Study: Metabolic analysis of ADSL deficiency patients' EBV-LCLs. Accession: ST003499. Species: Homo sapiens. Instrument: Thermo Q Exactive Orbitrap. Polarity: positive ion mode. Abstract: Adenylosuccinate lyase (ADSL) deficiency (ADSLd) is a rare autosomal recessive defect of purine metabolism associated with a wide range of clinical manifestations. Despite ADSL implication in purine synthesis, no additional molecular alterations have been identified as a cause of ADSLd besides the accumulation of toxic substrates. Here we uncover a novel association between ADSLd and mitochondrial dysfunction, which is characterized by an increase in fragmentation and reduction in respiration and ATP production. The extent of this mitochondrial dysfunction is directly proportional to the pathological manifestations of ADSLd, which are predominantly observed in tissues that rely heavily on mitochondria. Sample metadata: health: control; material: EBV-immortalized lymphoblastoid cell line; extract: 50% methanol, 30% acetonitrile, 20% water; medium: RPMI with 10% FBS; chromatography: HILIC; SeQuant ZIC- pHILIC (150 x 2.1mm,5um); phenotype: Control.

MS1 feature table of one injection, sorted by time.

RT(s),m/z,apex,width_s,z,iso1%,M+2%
229,472.176,5.6e5,28,-,-,-
229,221.092,9.1e4,23,-,-,-
229,168.069,9.0e4,42,-,-,-
229,326.146,8.8e4,13,-,-,-
229,84.057,8.3e4,13,-,-,-
229,710.274,8.0e4,11,-,-,-
230,499.187,7.1e5,20,-,-,-
230,212.085,2.0e5,27,-,-,-
230,494.158,1.7e5,29,-,-,-
230,139.050,1.6e5,5,-,-,-
230,454.165,1.4e5,14,-,-,-
230,177.055,1.0e5,76,-,-,-
230,543.150,1.0e5,19,-,-,-
230,183.113,9.4e4,52,-,-,-
230,155.118,8.1e4,30,-,-,-
230,258.991,8.0e4,16,-,-,-
230,309.204,8.0e4,10,-,-,-
231,521.168,2.0e5,16,-,-,-
231,323.062,1.2e5,23,-,-,-
231,409.211,1.1e5,15,-,-,-
231,343.173,9.5e4,24,-,-,-
231,220.182,9.1e4,38,-,-,-
231,153.091,8.2e4,76,-,-,-
232,324.096,9.8e4,28,-,-,-
234,277.062,3.8e5,25,-,-,-
234,139.098,3.3e5,15,-,-,-
234,273.167,2.5e5,10,-,-,-
234,98.984,2.5e5,13,-,-,-
234,346.032,1.9e5,173,-,-,-
234,201.124,1.6e5,38,-,-,-
234,342.202,1.5e5,42,-,-,-
234,88.112,1.3e5,28,-,-,-
234,229.141,1.3e5,49,-,-,-
235,193.095,3.1e5,47,-,-,-
235,395.356,9.0e4,49,-,-,-
235,473.179,8.5e4,27,-,-,-
235,120.066,8.0e4,23,-,-,-
236,216.066,8.4e5,49,1,8,-
236,235.080,4.5e5,90,-,-,-
236,175.002,3.0e5,13,-,-,-
236,279.978,1.2e5,20,-,-,-
236,138.043,1.2e5,13,-,-,-
236,179.128,1.1e5,82,-,-,-
236,198.088,9.7e4,24,-,-,-
236,295.066,9.6e4,8,-,-,-
236,184.133,7.9e4,16,-,-,-
237,283.070,6.8e5,27,1,11,-
237,200.054,6.1e5,15,-,-,-
237,131.118,1.5e5,14,-,-,-
239,84.044,1.9e5,41,-,-,-
239,303.056,1.9e5,25,-,-,-
239,434.094,1.8e5,23,-,-,-
239,224.186,9.2e4,37,-,-,-
239,182.118,8.7e4,24,-,-,-
240,298.083,1.7e5,14,-,-,-
240,215.040,1.2e5,27,-,-,-
240,239.089,1.2e5,35,-,-,-
240,297.159,9.0e4,14,-,-,-
240,570.457,8.7e4,14,-,-,-
240,273.134,8.5e4,37,-,-,-
240,210.113,8.1e4,29,-,-,-
241,306.181,1.5e5,47,-,-,-
243,105.074,3.2e5,222,-,-,-
243,184.061,1.6e5,30,-,-,-
243,232.118,9.0e4,27,-,-,-
243,229.101,8.9e4,11,-,-,-
243,338.161,8.8e4,40,-,-,-
244,262.165,2.0e5,20,-,-,-
244,214.006,1.5e5,39,-,-,-
244,212.066,9.1e4,10,-,-,-
244,174.149,8.4e4,16,-,-,-
245,275.104,2.6e5,52,-,-,-
245,242.083,1.1e5,27,-,-,-
245,212.109,9.9e4,48,-,-,-
245,218.110,8.4e4,6,-,-,-
245,167.095,8.0e4,18,-,-,-
246,228.098,8.6e5,18,-,-,-
246,250.080,6.0e5,15,1,16,-
246,261.121,5.8e5,56,-,-,-
246,187.108,5.0e5,37,-,-,-
246,194.118,4.5e5,224,-,-,-
246,98.984,3.0e5,8,-,-,-
246,370.200,2.3e5,13,-,-,-
246,201.087,1.2e5,22,-,-,-
246,174.076,9.3e4,27,-,-,-
246,211.144,9.2e4,22,-,-,-
246,217.070,8.2e4,9,-,-,-
248,325.038,3.4e5,25,-,-,-
248,195.996,2.5e5,36,-,-,-
248,202.071,1.6e5,34,-,-,-
248,174.992,9.1e4,11,-,-,-
249,132.096,2.4e5,18,-,-,-
249,76.076,2.2e5,15,-,-,-
249,212.127,1.7e5,17,-,-,-
249,347.020,8.9e4,8,-,-,-
250,174.014,3.4e5,27,-,-,-
250,385.102,2.0e5,32,-,-,-
250,132.094,1.2e5,9,-,-,-
250,401.248,1.0e5,32,-,-,-
250,74.060,8.3e4,17,-,-,-
